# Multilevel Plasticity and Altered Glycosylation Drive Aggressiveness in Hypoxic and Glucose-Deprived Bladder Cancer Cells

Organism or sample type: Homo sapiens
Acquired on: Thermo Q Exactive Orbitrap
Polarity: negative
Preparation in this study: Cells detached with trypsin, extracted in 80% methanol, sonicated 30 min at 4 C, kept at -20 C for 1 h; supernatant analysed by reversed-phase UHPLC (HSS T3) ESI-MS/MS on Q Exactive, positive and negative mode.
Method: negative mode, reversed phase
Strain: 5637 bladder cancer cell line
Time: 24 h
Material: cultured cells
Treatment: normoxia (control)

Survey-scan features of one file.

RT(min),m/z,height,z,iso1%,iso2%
0.04,281.011,5.3e4,-,-,-
0.04,367.836,1.8e5,-,-,-
0.04,212.958,7.8e4,-,-,-
0.04,226.970,6.1e4,-,-,-
0.06,151.904,6.5e4,-,-,-
0.08,213.888,4.3e5,-,-,-
0.08,155.896,3.1e5,-,-,-
0.08,257.902,2.3e5,-,-,-
0.08,125.898,1.8e5,-,-,-
0.08,308.899,7.3e4,-,-,-
0.08,190.935,6.4e4,-,-,-
0.08,248.888,5.0e4,-,-,-
0.11,257.882,9.1e4,-,-,-
0.11,326.853,7.7e4,-,-,-
0.11,436.818,6.6e4,-,-,-
0.11,191.923,6.2e4,-,-,-
0.11,272.960,6.1e4,-,-,-
0.11,301.863,5.6e4,-,-,-
0.13,257.920,6.5e4,-,-,-
0.13,337.892,5.8e4,-,-,-
0.13,280.880,5.5e4,-,-,-
0.15,241.894,1.4e5,-,-,-
0.15,212.929,7.8e4,-,-,-
0.15,197.886,6.5e4,-,-,-
0.15,276.897,5.5e4,-,-,-
0.17,311.834,2.0e5,-,-,-
0.17,242.908,7.7e4,-,-,-
0.17,172.142,6.3e4,-,-,-
0.17,435.821,5.8e4,-,-,-
0.17,289.855,5.4e4,-,-,-
0.19,194.905,3.3e5,-,-,-
0.19,152.894,1.6e5,-,-,-
0.19,226.913,6.2e4,-,-,-
0.19,285.878,5.4e4,-,-,-
0.22,372.989,7.1e4,-,-,-
0.22,357.808,5.9e4,-,-,-
0.24,175.951,6.9e4,-,-,-
0.24,144.909,6.6e4,-,-,-
0.26,238.916,1.2e5,-,-,-
0.26,263.866,5.1e4,-,-,-
